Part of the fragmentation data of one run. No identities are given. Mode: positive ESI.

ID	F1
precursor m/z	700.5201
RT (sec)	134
# Peak m/z|rel_int
71.073|1
86.097|4
146.985|6
495.456|3
517.445|12
559.487|1
639.425|2
641.442|23
698.489|2
700.514|100

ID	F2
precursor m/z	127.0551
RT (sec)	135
# Peak m/z|rel_int
43.031|50
49.037|43
50.954|43
51.994|43
54.036|50
56.051|43
59.975|43
61.055|43
62.015|43
63.024|43
68.031|43
69.010|43
69.996|43
70.097|43
73.036|43
74.014|43
74.901|43
75.893|43
76.032|43
78.068|43
81.049|100
82.032|50
83.059|43
84.084|43
85.058|100
85.960|43
90.986|43
97.107|43
99.932|43
101.037|43
108.034|43
109.043|50
110.022|43
111.867|43
114.030|43
116.982|43

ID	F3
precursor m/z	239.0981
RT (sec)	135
# Peak m/z|rel_int
57.072|25
60.052|25
81.050|25
89.038|25
94.068|25
95.089|25
98.980|100
100.041|25
108.046|25
119.068|25
120.051|25
122.079|25
123.088|25
124.059|25
126.061|25
127.065|50
133.046|25
137.067|25
141.047|21
148.095|21
149.063|21
150.073|21
151.094|21
152.072|50
157.090|21
159.033|21
159.971|21
165.115|21
166.097|25
172.122|21
173.156|21
174.169|21
176.202|21
209.062|25
222.118|25
226.004|50

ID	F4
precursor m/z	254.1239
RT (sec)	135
# Peak m/z|rel_int
73.029|6
75.033|6
87.045|6
119.043|6
136.068|100
137.070|28
138.069|10
148.069|6

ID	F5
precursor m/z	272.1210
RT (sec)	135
# Peak m/z|rel_int
55.057|17
56.966|17
57.942|17
67.042|20
70.070|20
71.051|20
75.026|100
77.042|20
79.051|20
83.086|20
93.074|60
107.094|20
126.067|20
133.104|40
136.065|60
137.073|40
148.045|20
152.082|20
160.026|20
164.044|20
169.033|20
180.058|40
183.083|17
184.071|17
185.175|17
186.163|20
191.092|20
193.202|17
193.992|17
194.174|17
197.164|17
198.101|17
199.119|17
210.083|20
230.174|20
242.068|20

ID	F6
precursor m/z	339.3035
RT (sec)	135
# Peak m/z|rel_int
41.039|31
43.057|16
55.055|16
56.051|47
57.034|31
61.015|16
67.056|31
69.073|47
71.084|16
77.042|16
79.056|16
81.073|47
83.088|63
85.069|16
87.074|16
93.075|31
95.086|47
97.104|16
98.062|16
104.054|100
107.091|16
109.105|47
111.120|16
120.084|94
121.105|31
125.100|16
131.056|31
135.117|63
136.061|16
146.070|47
149.078|16
154.021|16
158.920|16
166.100|16
297.763|31
339.299|31

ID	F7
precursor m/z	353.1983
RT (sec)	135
# Peak m/z|rel_int
83.091|20
84.877|20
107.063|20
112.090|20
120.090|20
162.132|20
191.985|20
210.071|20
218.094|17
218.250|17
218.790|20
219.137|17
222.215|17
223.104|17
223.751|17
224.115|17
224.921|17
230.042|17
230.162|17
235.217|17
237.059|17
241.000|17
244.787|17
248.881|17
249.189|17
252.162|17
253.238|17
255.147|17
257.280|17
259.945|17
261.138|17
263.101|20
275.226|100
280.128|20
308.176|20
309.173|20

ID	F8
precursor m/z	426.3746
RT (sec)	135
# Peak m/z|rel_int
60.082|10
85.030|100
135.122|4
144.106|4
247.258|4
265.269|5
367.313|7
426.370|84

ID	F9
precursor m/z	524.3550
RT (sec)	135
# Peak m/z|rel_int
60.061|6
63.919|6
74.060|6
85.039|6
133.086|6
133.830|6
184.077|100
185.085|6
195.001|6
209.015|6
238.103|6
333.336|6
334.029|5
335.273|6
340.893|5
343.311|5
343.423|5
346.236|5
348.242|5
348.376|5
349.996|5
369.301|11
373.839|5
379.676|5
381.132|5
381.969|5
383.297|5
388.108|5
390.756|5
391.131|5
394.962|5
395.256|5
397.256|5
411.305|6
428.392|28
488.244|6

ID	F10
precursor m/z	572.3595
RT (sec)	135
# Peak m/z|rel_int
51.077|4
61.909|4
92.026|4
124.910|4
133.085|4
146.995|4
171.091|4
184.080|100
253.919|4
257.138|4
274.122|4
306.985|4
319.242|4
377.147|4
383.231|4
406.706|4
490.312|4
524.297|4
528.181|4
555.299|4

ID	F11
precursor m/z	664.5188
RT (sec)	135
# Peak m/z|rel_int
184.080|100
521.469|5
522.490|5
523.499|24
552.359|5
608.424|13
664.515|36

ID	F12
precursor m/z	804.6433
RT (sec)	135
# Peak m/z|rel_int
50.041|12
51.064|12
65.997|12
86.105|12
90.990|12
124.998|12
149.078|12
164.006|12
184.080|100
185.075|12
192.150|12
207.891|12
233.276|12
298.124|12
322.664|12
340.152|12
417.143|12
455.118|12
522.486|24
523.460|36
552.326|12
563.473|12
593.233|24
594.274|12
594.668|12
608.455|12
627.576|12
646.406|12
657.325|12
663.464|12
664.515|48
668.513|12
745.516|36
768.573|24
786.524|24
786.635|36

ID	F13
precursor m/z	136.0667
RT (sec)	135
# Peak m/z|rel_int
65.014|4
67.030|7
92.027|25
94.043|7
109.058|4
119.040|100
136.066|48

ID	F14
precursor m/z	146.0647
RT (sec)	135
# Peak m/z|rel_int
41.025|11
41.908|9
43.052|22
48.062|9
58.996|11
62.934|22
65.040|22
67.043|11
68.052|11
70.031|11
74.008|11
77.043|11
84.045|22
85.030|11
87.006|11
88.995|11
91.057|100
92.026|33
94.042|11
100.026|11
102.050|11
106.912|9
107.125|9
109.053|11
112.027|9
114.018|9
115.045|9
116.843|11
117.063|44
118.067|33
119.037|88
125.901|11
128.054|44
129.029|11
136.065|44
146.063|44

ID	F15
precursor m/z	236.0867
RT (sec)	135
# Peak m/z|rel_int
70.066|5
77.038|5
83.057|5
86.122|5
87.053|5
91.057|5
94.044|5
98.932|5
101.028|5
103.059|10
105.886|5
106.068|5
110.083|5
111.076|15
115.004|5
119.037|10
120.085|5
121.054|10
122.049|5
123.067|10
124.120|10
134.100|5
136.066|100
148.069|20
149.080|5
157.090|5
159.083|10
160.068|5
177.018|5
178.072|5
183.890|5
190.163|5
193.988|5
208.138|5
209.880|10
210.075|10

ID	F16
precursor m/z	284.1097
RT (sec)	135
# Peak m/z|rel_int
136.065|100
192.055|5
211.079|5
266.296|5

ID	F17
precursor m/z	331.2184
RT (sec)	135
# Peak m/z|rel_int
95.086|5
97.013|19
98.987|11
132.009|5
136.061|6
137.044|7
163.152|6
210.195|100
223.165|5
225.143|6
236.207|5
251.156|15
268.182|55
285.212|6
286.196|18
314.188|16
331.217|6

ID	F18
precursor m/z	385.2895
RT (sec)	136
# Peak m/z|rel_int
57.069|40
67.056|80
79.057|100
81.073|60
91.059|100
93.073|100
95.090|40
105.078|40
107.088|60
109.106|60
119.089|40
121.105|40
129.072|40
131.090|80
133.102|60
143.094|20
145.114|40
147.118|20
149.135|20
155.090|40
157.111|40
157.933|20
159.126|40
163.017|20
165.075|40
167.141|20
169.098|20
180.976|20
181.091|20
210.193|60
225.136|40
240.152|40
251.161|40
268.186|80
293.183|40
295.217|40

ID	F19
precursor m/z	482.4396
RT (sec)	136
# Peak m/z|rel_int
60.080|10
72.105|5
79.056|5
81.068|5
83.088|10
85.031|53
95.083|5
109.106|5
111.073|5
133.094|5
159.892|5
184.090|5
185.096|5
276.160|5
278.125|5
278.943|5
281.088|5
293.197|5
294.158|5
295.205|5
297.220|5
310.326|16
311.359|5
321.337|5
324.228|5
358.271|4
366.942|10
385.283|5
409.983|5
423.371|16
434.970|5
464.256|5
468.712|5
475.847|5
476.340|5
482.436|100

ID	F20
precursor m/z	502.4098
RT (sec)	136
# Peak m/z|rel_int
60.084|6
67.054|5
69.073|2
81.073|4
85.029|18
91.061|2
93.070|3
95.087|6
97.101|2
107.087|2
109.105|3
119.088|2
121.110|1
123.124|1
123.926|1
131.091|3
133.112|3
135.121|3
136.063|8
144.108|3
147.122|2
149.138|4
159.124|1
161.148|1
173.148|1
175.150|2
189.162|1
192.172|1
237.197|2
252.119|2
313.294|3
330.282|2
342.080|2
361.251|2
482.448|4
502.410|100

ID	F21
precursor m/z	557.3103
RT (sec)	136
# Peak m/z|rel_int
93.070|10
95.089|10
98.987|15
119.086|10
121.104|10
122.075|10
136.055|5
147.122|5
155.025|5
157.106|5
159.119|10
161.137|10
163.157|5
169.095|5
173.030|15
175.116|5
189.170|5
195.011|15
195.127|5
199.132|5
203.183|10
211.154|5
213.177|10
221.129|5
223.146|5
225.257|5
227.188|5
229.054|5
247.055|5
263.124|5
269.244|10
293.243|15
311.250|26
385.286|100
502.410|84
557.305|10

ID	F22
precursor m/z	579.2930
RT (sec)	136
# Peak m/z|rel_int
69.086|5
81.057|5
111.910|5
125.130|5
133.096|5
173.025|5
181.065|5
184.071|9
184.960|5
195.011|100
198.970|5
242.753|5
256.143|5
289.010|5
293.224|5
295.005|5
329.240|5
369.180|5
385.297|33
390.315|5
407.268|14
425.282|9
430.725|5
437.327|5
455.558|9
465.196|5
487.208|5
489.655|9
505.214|5
519.990|5
520.147|5
532.483|5
557.298|5
574.579|5
577.791|5
579.288|69

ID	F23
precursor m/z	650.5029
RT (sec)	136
# Peak m/z|rel_int
184.078|100
650.507|26

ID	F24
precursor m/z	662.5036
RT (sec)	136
# Peak m/z|rel_int
184.078|21
521.485|100
650.500|9
662.495|5

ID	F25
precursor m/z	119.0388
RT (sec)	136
# Peak m/z|rel_int
41.037|33
42.038|67
43.019|67
45.920|29
47.957|29
52.019|29
52.994|29
55.003|29
55.967|29
56.997|29
59.052|100
60.053|33
61.938|29
62.093|29
62.929|33
63.951|29
65.019|29
66.016|29
70.005|29
72.927|29
73.074|29
73.933|29
74.077|33
75.052|29
77.016|29
78.915|29
86.058|33
88.926|33
90.870|29
91.047|33
91.877|29
92.033|33
93.006|29
100.088|29
111.097|33
119.042|67

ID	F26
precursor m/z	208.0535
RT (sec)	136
# Peak m/z|rel_int
56.049|21
57.036|5
59.052|18
61.011|100
68.051|7
76.023|7
80.051|5
82.067|12
86.990|7
88.026|5
92.050|5
105.001|7
114.042|16
120.047|5
123.073|5
148.121|5
160.051|10
178.135|5
192.145|7
193.149|21

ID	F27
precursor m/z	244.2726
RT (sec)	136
# Peak m/z|rel_int
41.041|8
43.057|16
44.051|40
55.062|8
57.074|40
61.010|8
62.066|16
69.072|16
71.086|32
79.056|8
81.074|16
83.087|32
84.045|16
91.059|8
93.073|16
96.045|8
97.101|32
97.995|8
101.948|16
107.088|8
109.103|8
111.082|8
117.055|8
121.051|8
123.056|8
124.114|8
130.070|100
132.070|16
136.076|8
143.061|16
163.152|16
180.185|16
193.155|16
208.173|24
226.262|16
244.275|62

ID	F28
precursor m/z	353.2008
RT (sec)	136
# Peak m/z|rel_int
40.914|13
43.027|13
51.029|11
52.927|13
64.893|13
80.888|13
87.983|13
91.995|13
107.050|13
109.058|13
119.094|13
130.929|13
133.099|13
136.067|51
137.070|26
138.072|26
140.867|13
161.052|26
162.123|13
174.013|13
177.857|13
214.789|13
230.111|13
249.806|11
251.094|11
253.250|11
257.048|11
257.747|11
260.900|11
264.718|13
275.229|100
276.265|13
308.169|13
310.661|13
336.090|13
336.804|13

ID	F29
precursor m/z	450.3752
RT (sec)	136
# Peak m/z|rel_int
60.086|27
81.073|27
85.030|100
95.083|13
97.101|13
109.105|27
111.125|13
144.100|13
157.053|13
181.858|13
226.203|13
247.205|13
252.113|27
269.237|12
269.890|12
273.153|12
273.953|12
275.236|13
279.136|13
291.045|13
293.193|13
315.110|13
316.992|12
318.089|12
319.916|12
321.988|12
325.389|12
326.249|12
327.204|12
327.654|12
346.284|13
367.136|13
391.332|13
397.949|13
417.482|13
419.066|13

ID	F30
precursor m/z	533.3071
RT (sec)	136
# Peak m/z|rel_int
95.087|7
143.019|14
177.003|7
195.009|100
339.302|23
361.292|11
450.390|7
533.307|45

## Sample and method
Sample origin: Homo sapiens
Acquired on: ABI Sciex 6600 TripleTOF
Sample: genotype: YEATS4 knockdown; strain: MCF-7; material: breast cancer cells; chromatography: Reversed phase; ACQUITY UPLC BEH Amide (100 x 2.1mm,1.7um); sample source: MCF-7 cell
Study: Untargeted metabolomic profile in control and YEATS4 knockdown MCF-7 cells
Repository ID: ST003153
